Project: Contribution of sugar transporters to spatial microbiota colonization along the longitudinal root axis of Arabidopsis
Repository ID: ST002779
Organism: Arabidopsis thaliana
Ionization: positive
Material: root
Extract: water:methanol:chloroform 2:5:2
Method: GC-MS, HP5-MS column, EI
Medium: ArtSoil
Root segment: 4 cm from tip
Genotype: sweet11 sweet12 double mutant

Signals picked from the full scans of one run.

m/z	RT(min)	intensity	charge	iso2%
249.9	5.41	1.7e3	-	-
161.0	5.41	1.7e3	-	-
225.0	5.41	1.0e3	-	-
159.1	5.42	6.1e3	-	-
95.0	5.42	1.7e3	-	-
247.0	5.42	1.5e3	-	-
140.0	5.45	2.5e3	-	-
160.0	5.45	6.2e3	-	-
216.0	5.48	8.3e3	1	7
93.0	5.48	5.8e3	-	-
61.0	5.48	4.8e3	-	-
197.9	5.48	1.6e3	-	-
146.1	5.50	4.5e3	-	-
99.0	5.50	1.5e3	-	-
235.0	5.53	2.8e3	-	-
236.0	5.53	1.2e3	-	-
121.0	5.53	1.0e3	-	-
169.0	5.54	1.3e3	-	-
170.0	5.54	5.2e3	1	6
111.0	5.54	3.1e3	-	-
125.0	5.54	3.1e3	-	-
142.0	5.54	2.4e3	-	-
161.0	5.56	1.9e3	-	-
85.0	5.56	2.6e3	-	-
190.1	5.56	2.1e3	-	-
251.0	5.59	2.7e3	1	19
208.0	5.59	2.4e3	-	-
223.0	5.59	1.9e3	-	-
208.9	5.59	1.5e3	-	-
128.0	5.61	8.3e3	-	-
95.0	5.62	1.9e3	-	-
139.9	5.62	1.1e3	-	-
146.1	5.64	3.7e3	-	-
248.9	5.64	2.2e3	-	-
192.9	5.64	1.6e3	-	-
265.0	5.64	3.0e3	1	-
157.0	5.65	1.4e3	-	-
144.0	5.65	1.7e3	-	-
116.0	5.66	1.5e3	-	-
176.0	5.66	1.7e3	-	-
82.1	5.67	6.1e3	-	-
83.1	5.67	5.8e3	-	-
67.0	5.67	3.2e3	-	-
85.1	5.68	3.2e3	-	-
61.0	5.68	4.5e3	-	-
90.0	5.68	2.2e3	-	-
190.1	5.68	2.1e3	-	-
204.0	5.69	1.9e3	-	-
146.0	5.70	3.3e3	-	-
119.0	5.71	5.2e3	-	-
159.9	5.74	2.2e3	1	12
167.0	5.76	4.3e3	1	11
155.0	5.76	3.4e3	-	-
163.0	5.76	3.1e3	-	-
220.0	5.76	2.6e3	-	-
137.0	5.76	2.2e3	-	-
274.0	5.76	2.1e3	1	-
212.0	5.76	1.8e3	-	-
221.0	5.76	1.1e3	-	-
177.0	5.79	1.6e3	-	-
154.0	5.79	1.2e3	-	-
129.1	5.80	5.8e3	-	-
113.1	5.80	3.8e3	-	-
84.1	5.80	1.7e3	-	-
98.1	5.80	4.6e3	-	-
83.1	5.80	2.6e3	-	-
111.0	5.80	1.7e3	-	-
87.0	5.81	4.5e3	-	-
71.1	5.81	3.7e3	-	-
112.0	5.81	1.2e3	-	-
171.0	5.81	1.2e3	-	-
99.1	5.81	5.0e3	-	-
101.0	5.82	1.1e3	-	-
162.9	5.85	1.4e3	-	-
251.0	5.86	3.8e3	1	-
98.0	5.87	1.5e3	-	-
136.0	5.87	5.9e3	-	-
142.0	5.87	1.0e3	-	-
102.0	5.88	7.8e3	-	-
150.0	5.88	3.1e3	-	-
129.0	5.88	2.2e3	-	-
151.0	5.88	1.8e3	-	-
160.0	5.88	1.7e3	-	-
115.9	5.88	1.5e3	-	-
175.1	5.88	5.3e3	1	-
219.1	5.88	2.8e3	1	-
146.1	5.89	3.0e3	-	-
192.9	5.89	1.3e3	-	-
179.0	5.93	2.0e3	-	-
85.0	5.94	1.6e3	-	-
160.0	5.95	1.1e3	-	-
122.0	5.95	7.5e3	1	12
136.0	5.95	6.0e3	-	-
97.0	5.95	3.9e3	-	-
83.0	5.95	2.8e3	-	-
136.9	5.95	2.2e3	-	-
95.0	5.95	1.7e3	-	-
98.0	5.95	1.7e3	-	-
65.0	5.95	1.6e3	-	-
99.0	5.95	1.2e3	-	-
